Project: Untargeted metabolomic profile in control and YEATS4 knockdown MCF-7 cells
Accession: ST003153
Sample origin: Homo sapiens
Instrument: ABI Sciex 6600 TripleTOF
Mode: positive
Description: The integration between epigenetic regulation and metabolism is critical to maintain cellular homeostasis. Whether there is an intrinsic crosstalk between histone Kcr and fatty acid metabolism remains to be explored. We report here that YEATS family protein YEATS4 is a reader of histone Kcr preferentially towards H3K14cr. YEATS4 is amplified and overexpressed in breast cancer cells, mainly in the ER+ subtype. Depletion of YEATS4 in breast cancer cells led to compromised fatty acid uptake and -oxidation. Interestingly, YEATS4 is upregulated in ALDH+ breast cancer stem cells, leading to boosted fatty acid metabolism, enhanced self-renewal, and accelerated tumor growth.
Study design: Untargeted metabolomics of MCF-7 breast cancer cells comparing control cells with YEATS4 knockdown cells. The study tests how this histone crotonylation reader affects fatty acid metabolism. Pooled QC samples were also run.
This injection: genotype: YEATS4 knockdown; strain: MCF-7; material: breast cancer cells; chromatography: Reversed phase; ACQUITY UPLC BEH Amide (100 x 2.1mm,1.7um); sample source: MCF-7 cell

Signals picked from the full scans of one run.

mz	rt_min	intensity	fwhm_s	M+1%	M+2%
679.044	5.58	2.6e5	4	18	5
703.006	5.58	2.5e5	4	15	-
456.986	5.58	2.3e5	7	9	-
785.014	5.58	2.1e5	4	18	6
351.016	5.58	1.7e5	6	-	-
761.049	5.58	1.7e5	4	25	6
867.020	5.58	1.6e5	4	21	6
843.058	5.58	1.3e5	4	26	6
949.028	5.58	1.0e5	4	25	-
808.977	5.58	8.9e4	6	19	-
925.067	5.58	7.6e4	4	33	9
568.015	5.58	6.9e4	4	35	-
579.995	5.58	6.1e4	4	14	-
890.982	5.58	6.0e4	6	23	-
1007.071	5.58	5.9e4	4	32	9
1031.033	5.58	5.6e4	4	30	15
972.989	5.58	5.0e4	4	22	-
650.023	5.58	4.6e4	4	15	-
673.985	5.58	4.4e4	4	12	-
662.002	5.58	4.1e4	4	46	-
744.009	5.58	3.6e4	4	49	-
732.030	5.58	3.6e4	4	21	-
632.979	5.58	3.5e4	5	17	-
591.976	5.58	3.5e4	6	14	-
714.985	5.58	3.3e4	4	53	-
1054.996	5.58	3.3e4	4	34	-
609.015	5.58	3.3e4	4	50	-
755.989	5.58	3.2e4	4	19	-
509.969	5.58	3.2e4	6	-	-
691.025	5.58	2.9e4	4	52	-
796.992	5.58	2.8e4	4	20	-
1113.043	5.58	2.8e4	4	32	-
837.997	5.58	2.7e4	4	22	-
826.016	5.58	2.6e4	4	57	-
1089.079	5.58	2.5e4	4	43	-
1137.004	5.58	2.3e4	4	33	-
814.035	5.58	2.3e4	4	35	-
603.959	5.58	2.1e4	6	-	-
773.030	5.58	2.1e4	3	70	-
878.999	5.58	2.1e4	4	27	-
849.977	5.58	2.0e4	3	20	-
920.005	5.58	2.0e4	4	25	-
539.492	5.58	1.9e4	5	-	-
908.024	5.58	1.8e4	4	60	-
650.521	5.58	1.7e4	4	40	-
580.496	5.58	1.7e4	5	49	-
1195.046	5.58	1.7e4	4	41	-
104.996	5.59	2.3e5	7	3	-
374.978	5.59	1.8e5	7	8	-
726.968	5.59	9.3e4	6	15	-
644.962	5.59	8.8e4	7	13	-
550.971	5.59	3.5e4	6	33	-
527.010	5.59	3.1e4	4	10	-
497.987	5.59	2.8e4	5	15	-
685.964	5.59	2.4e4	6	17	-
767.972	5.59	2.4e4	5	17	-
931.983	5.59	1.8e4	4	28	-
562.954	5.60	7.3e4	7	10	-
480.947	5.60	5.4e4	7	11	-
578.986	5.60	3.0e4	7	-	-
832.939	5.60	2.5e4	6	23	-
521.950	5.60	2.1e4	6	33	-
335.108	5.60	2.0e4	3	-	-
540.971	5.60	1.7e4	7	-	-
622.978	5.60	1.7e4	7	15	-
226.996	5.61	1.6e5	9	5	-
144.990	5.61	5.9e4	9	-	-
398.941	5.61	5.1e4	8	6	-
332.965	5.61	5.0e4	9	-	-
496.979	5.61	3.9e4	7	-	-
414.972	5.61	3.6e4	7	8	-
668.923	5.61	2.0e4	7	19	-
750.930	5.61	2.0e4	7	24	-
586.917	5.61	1.6e4	7	-	-
128.958	5.62	4.9e5	10	1	1
250.959	5.62	7.1e4	9	4	-
316.934	5.62	4.1e4	4	-	-
284.021	5.64	5.0e4	2	-	-
234.927	5.64	3.5e4	5	-	-
274.921	5.64	1.6e4	4	-	-
120.007	5.65	6.0e4	3	-	-
307.984	5.65	2.5e4	3	-	-
265.971	5.65	2.3e4	4	-	-
242.008	5.65	2.1e4	3	-	-
639.769	5.66	2.5e4	4	52	-
628.779	5.66	2.4e4	3	51	-
162.119	5.67	4.4e5	9	6	-
634.359	5.67	8.4e4	5	30	5
122.075	5.70	1.0e5	10	-	-
144.053	5.70	4.6e4	10	-	-
156.082	5.70	2.1e4	8	-	-
265.123	5.71	2.6e5	10	11	3
132.080	5.74	1.7e4	8	-	-
124.091	5.76	5.7e4	10	6	-
148.048	5.76	4.3e4	4	-	-
244.138	5.76	2.4e4	4	12	-
129.070	5.76	2.3e4	7	9	-
170.098	5.78	1.1e5	8	7	1
120.069	5.78	3.2e4	7	6	-
74.062	5.78	2.1e4	8	3	-
733.326	5.78	1.7e4	3	73	-
219.142	5.78	1.7e4	2	-	-
949.387	5.78	1.7e4	4	42	16
229.163	5.81	5.5e4	5	-	-
191.047	5.82	1.0e5	6	-	-
359.106	5.82	5.2e4	5	11	-
130.055	5.83	2.1e6	4	5	-
147.082	5.83	9.9e5	4	5	-
84.047	5.83	5.0e5	5	3	-
169.065	5.83	2.2e5	5	-	-
151.053	5.83	9.7e4	5	-	-
527.163	5.83	7.0e4	4	16	3
152.037	5.83	6.7e4	5	6	-
695.223	5.83	4.7e4	4	21	4
863.284	5.83	2.9e4	4	29	9
101.074	5.83	2.4e4	5	-	-
331.106	5.83	2.3e4	4	-	-
1031.342	5.83	1.8e4	4	34	9
110.111	5.86	4.0e4	3	5	-
106.053	5.87	2.6e4	4	-	-
93.084	5.87	2.1e4	3	-	-
745.456	5.89	1.0e6	3	36	8
767.434	5.89	5.9e4	3	36	8
241.165	5.91	1.9e5	4	11	1
146.123	5.92	1.9e6	4	-	-
87.046	5.92	2.4e4	4	-	-
547.321	5.97	1.8e4	8	30	7
156.083	5.99	5.0e5	5	5	1
110.075	5.99	3.7e5	5	4	-
178.065	5.99	3.3e4	6	7	-
83.063	5.99	1.7e4	6	-	-
349.131	6.03	4.9e4	3	15	5
448.161	6.03	3.3e4	3	-	-
160.139	6.04	6.3e5	3	8	-
705.275	6.04	3.3e4	2	25	-
258.121	6.06	1.4e7	5	7	1
284.117	6.06	4.0e4	6	-	-
515.235	6.07	1.0e6	3	15	3
794.333	6.07	5.8e5	4	25	7
104.110	6.07	2.7e5	5	7	-
1051.449	6.07	1.2e5	3	42	14
772.348	6.07	9.5e4	3	28	8
810.306	6.07	4.3e4	4	41	-
665.776	6.07	3.3e4	4	68	-
523.219	6.07	1.9e4	6	21	6
537.218	6.08	7.3e5	5	17	3
553.191	6.08	1.0e5	5	19	15
257.335	6.08	2.4e4	4	-	-
280.104	6.09	5.9e5	7	10	2
361.102	6.09	1.7e4	7	-	-
362.098	6.10	6.5e4	4	16	-
734.303	6.10	2.0e4	3	39	-
296.077	6.12	1.6e5	6	10	8
113.074	6.12	2.8e4	4	-	-
159.081	6.13	2.0e5	4	-	-
176.109	6.13	1.1e5	5	7	-
477.187	6.13	2.6e4	3	26	-
226.092	6.13	2.1e4	5	-	-
198.092	6.14	8.2e4	3	6	-
70.067	6.14	2.0e4	4	-	-
216.072	6.18	5.5e5	3	4	-
238.055	6.18	1.9e5	3	4	-
431.137	6.18	1.8e5	3	10	2
453.119	6.18	3.8e4	3	12	-
134.049	6.18	3.1e4	3	5	-
195.010	6.18	2.7e4	3	3	-
254.028	6.18	2.0e4	3	-	-
158.049	6.18	1.6e4	3	-	-
375.212	6.19	2.3e4	3	16	3
156.082	6.21	3.2e5	8	6	1
110.075	6.21	2.3e5	8	5	-
148.066	6.23	1.2e6	3	5	1
130.055	6.23	1.0e6	5	4	-
84.047	6.23	5.5e5	3	3	-
102.058	6.23	1.3e5	3	5	-
333.074	6.23	2.3e4	5	9	-
786.199	6.23	2.0e4	3	33	11
290.146	6.25	4.2e4	3	-	-
721.394	6.25	3.4e4	4	32	9
198.092	6.25	3.0e4	3	9	-
170.098	6.27	3.1e4	36	-	-
179.055	6.29	3.5e5	4	5	6
330.086	6.29	2.3e5	8	11	5
615.201	6.29	5.6e4	3	25	11
308.105	6.30	5.2e6	4	10	3
134.048	6.30	7.1e4	4	4	-
233.068	6.30	6.9e4	5	11	6
666.159	6.30	4.2e4	3	29	15
162.027	6.30	4.0e4	3	-	-
116.037	6.30	2.2e4	4	6	-
291.076	6.30	2.0e4	4	16	-
346.060	6.31	4.9e4	8	19	-
417.226	6.31	1.9e4	2	-	-
88.042	6.31	1.9e4	4	-	-
745.442	6.31	1.8e4	3	63	14
343.136	6.34	2.0e4	5	-	-
365.120	6.35	6.1e4	3	16	-
381.095	6.35	1.7e4	4	11	12
384.130	6.38	3.0e4	3	-	-
276.178	6.38	2.6e4	5	15	-
242.088	6.39	3.4e4	3	-	-
361.198	6.40	2.9e5	3	13	-
417.287	6.40	2.7e4	3	21	-
124.091	6.40	2.0e4	37	9	-
401.231	6.44	7.1e4	4	-	-
377.230	6.51	3.6e4	4	17	-
245.123	6.53	5.7e5	3	8	1
429.173	6.53	4.6e4	4	17	6
389.193	6.54	1.8e4	4	15	-
391.210	6.55	3.2e4	3	15	-
306.088	6.58	2.1e4	14	16	-
331.124	6.58	1.9e4	4	-	-
447.239	6.59	4.3e4	4	20	4
458.254	6.59	2.1e4	4	20	5
231.107	6.63	9.7e4	4	9	-
227.123	6.63	3.9e4	4	9	-
333.191	6.63	3.3e4	4	12	-
960.458	6.63	1.8e4	3	39	15
213.132	6.64	2.3e4	6	12	-
262.161	6.64	1.8e4	5	10	-
385.188	6.68	1.6e4	4	23	-
229.128	6.70	3.6e5	4	9	-
1031.498	6.70	1.7e4	3	44	13
473.141	6.72	7.9e4	3	13	3
231.106	6.72	5.2e4	3	9	-
345.119	6.72	1.9e4	4	-	-
293.111	6.73	3.4e5	3	-	-
348.086	6.74	2.6e6	8	10	1
565.162	6.74	8.6e4	3	21	9
426.067	6.74	7.1e4	4	16	5
430.246	6.74	1.7e4	5	22	-
136.066	6.75	9.1e4	12	5	-
276.129	6.75	3.1e4	3	11	-
363.201	6.76	1.8e4	3	18	-
168.071	6.77	1.2e5	4	11	-
422.052	6.77	7.9e4	3	10	3
630.097	6.77	5.2e4	6	-	-
625.141	6.77	4.1e4	3	19	-
608.115	6.79	1.1e6	4	15	4
204.095	6.79	5.2e5	4	9	1
138.060	6.79	3.5e5	4	6	-
186.083	6.79	2.8e5	4	9	1
405.025	6.79	1.6e5	3	10	3
1012.136	6.79	8.7e4	3	26	10
955.193	6.79	5.1e4	4	33	14
809.046	6.79	4.1e4	4	26	8
96.047	6.79	2.4e4	4	-	-
144.070	6.81	1.4e5	4	7	-
407.182	6.81	1.0e5	4	18	3
126.058	6.81	4.3e4	4	-	-
98.986	6.82	5.3e4	8	-	-
173.027	6.83	3.1e4	8	6	-
664.147	6.85	2.9e6	4	20	4
332.576	6.85	3.0e5	6	28	-
123.059	6.85	1.8e5	6	8	-
542.091	6.85	1.3e5	5	18	5
524.080	6.85	7.6e4	5	20	6
428.053	6.85	3.7e4	5	15	-
1011.224	6.85	2.1e4	3	37	12
686.128	6.86	3.8e4	5	34	11
310.188	6.86	2.8e4	6	23	3
335.088	6.88	5.3e4	3	-	-
336.154	6.88	1.7e4	5	28	6
405.214	6.90	3.7e4	3	22	-
325.056	6.95	1.8e5	6	9	-
213.023	6.95	2.3e4	6	6	-
180.094	6.95	2.0e4	3	-	-
212.050	6.96	4.6e4	3	-	-
489.136	6.97	3.6e5	3	12	2
550.151	6.97	6.3e4	6	20	10
327.093	6.97	6.2e4	4	11	-
324.073	6.97	3.5e4	4	-	-
615.181	6.97	2.7e4	3	25	6
112.054	6.97	1.7e4	3	-	-
305.110	6.98	1.5e5	3	-	-
405.026	6.98	1.5e5	3	9	2
148.066	6.98	1.5e5	3	-	-
247.103	6.98	7.7e4	4	12	1
584.114	6.98	4.8e4	3	18	4
422.053	6.98	4.4e4	4	-	-
487.282	7.01	2.7e4	9	22	-
568.162	7.02	6.1e4	6	22	11
490.244	7.02	3.3e4	3	23	-
315.093	7.03	1.4e5	3	10	2
293.109	7.03	5.4e4	3	10	-
447.085	7.03	3.3e4	4	12	-
322.084	7.04	3.9e4	4	12	-
110.074	7.07	7.1e4	13	-	-
156.082	7.08	9.8e4	12	6	1
277.150	7.08	2.1e4	4	16	-
223.083	7.11	7.7e4	14	8	4
586.261	7.11	1.7e4	4	28	-
284.064	7.12	3.6e4	7	9	3
356.090	7.12	2.4e4	3	13	-
304.174	7.13	2.5e4	4	13	-
444.050	7.16	2.4e4	4	-	-
261.047	7.20	3.5e4	6	-	-
283.030	7.20	2.1e4	6	-	-
170.064	7.22	2.5e4	15	-	-
234.097	7.23	6.9e4	3	11	-
277.115	7.24	7.9e4	3	-	-
324.072	7.24	5.4e4	7	-	-
340.094	7.28	2.8e4	4	12	5
329.207	7.30	4.0e4	8	13	-
364.081	7.31	1.1e5	8	11	2
152.061	7.33	2.5e4	8	7	-
291.142	7.38	1.9e5	5	9	1
399.161	7.38	3.1e4	9	18	-
351.714	7.38	2.6e4	3	33	-
335.077	7.44	1.9e4	8	12	-
247.103	7.45	1.8e4	7	-	-
612.154	7.48	9.8e4	4	19	9
550.149	7.48	2.6e4	4	21	7
405.026	7.56	2.3e5	3	11	2
598.094	7.56	1.5e5	3	18	7
581.065	7.56	7.4e4	3	29	5
422.053	7.56	7.2e4	3	-	-
603.048	7.56	3.3e4	4	23	6
764.138	7.56	2.1e4	4	26	-
322.089	7.61	1.6e5	2	14	4
304.077	7.61	4.3e4	2	18	-
527.146	7.61	3.1e4	3	23	-
344.073	7.61	2.8e4	3	-	-
98.987	7.61	2.0e4	25	-	-
286.066	7.61	1.9e4	3	-	-
184.080	7.63	5.8e6	24	5	1
86.099	7.63	3.2e4	21	-	-
125.003	7.63	6.9e4	23	-	-
427.123	7.63	3.3e4	14	-	-
531.159	7.63	1.7e4	13	18	6
367.155	7.65	7.4e5	14	12	3
206.062	7.67	4.3e4	15	-	-
584.157	7.67	3.3e4	3	-	-
166.068	7.69	1.7e4	23	-	-
424.119	7.71	1.4e5	3	20	7
428.053	7.72	4.1e4	32	-	-
1053.829	7.79	1.9e4	6	-	-
1054.027	7.79	1.9e4	8	-	-
878.354	7.80	1.8e4	4	95	-
744.113	7.81	4.5e4	5	27	8
203.157	7.81	4.3e4	9	-	-
1054.230	7.81	1.8e4	7	-	-
613.188	7.82	1.6e6	3	22	9
307.096	7.82	3.8e5	3	21	-
308.101	7.82	6.6e4	13	-	-
635.168	7.82	3.9e4	6	24	-
464.100	7.82	3.4e4	4	24	-
484.135	7.82	3.1e4	3	19	-
796.260	7.82	2.4e4	4	23	14
955.532	7.88	3.0e4	3	-	-
955.658	7.88	2.6e4	3	-	-
955.405	7.88	2.0e4	3	101	-
849.473	7.88	2.0e4	3	-	-
611.587	7.90	5.5e4	2	-	-
234.095	7.90	5.1e4	4	12	-
611.338	7.90	4.3e4	2	91	-
815.116	7.90	3.3e4	3	13	-
123.059	7.90	2.3e4	8	-	-
815.450	7.90	2.1e4	3	-	-
1152.452	7.91	2.6e4	4	55	22
637.843	7.95	2.1e4	3	69	-
889.160	7.96	1.9e5	3	19	-
889.493	7.96	1.3e5	3	13	-
889.829	7.96	7.0e4	3	-	-
667.120	7.96	5.1e4	3	-	-
666.870	7.96	3.5e4	3	99	-
807.468	7.96	2.4e4	2	101	-
667.623	7.96	1.7e4	3	-	-
437.279	7.99	4.5e4	3	48	-
375.238	8.00	9.1e4	3	18	3
971.791	8.00	2.9e4	3	-	-
863.814	8.00	2.2e4	3	-	-
971.547	8.01	3.1e4	4	67	-
971.665	8.01	2.9e4	4	-	-
971.419	8.01	1.9e4	3	152	-
263.062	8.02	1.9e4	44	-	-
681.622	8.02	1.8e4	3	-	-
948.505	8.04	6.2e4	3	7	-
948.257	8.04	5.9e4	3	82	-
948.005	8.04	3.3e4	3	93	-
262.061	8.06	1.9e5	44	-	-
242.652	8.08	4.2e5	4	28	-
484.296	8.08	1.4e5	4	26	4
705.063	8.09	3.6e4	3	127	-
717.898	8.12	2.1e4	3	62	-
480.797	8.15	2.7e4	4	60	-
710.251	8.19	4.2e4	5	-	-
828.458	8.19	3.7e4	5	5	-
710.395	8.19	3.5e4	5	-	-
621.345	8.19	2.6e4	5	-	-
710.537	8.19	2.2e4	5	-	-
994.153	8.19	1.7e4	5	-	-
709.966	8.20	7.0e4	5	4	-
710.110	8.20	6.3e4	5	2	3
828.126	8.20	6.3e4	5	6	-
709.822	8.20	6.2e4	5	10	-
827.959	8.20	5.2e4	5	91	-
993.549	8.20	3.0e4	5	16	-
993.750	8.20	3.0e4	5	7	-
709.680	8.20	2.7e4	5	41	-
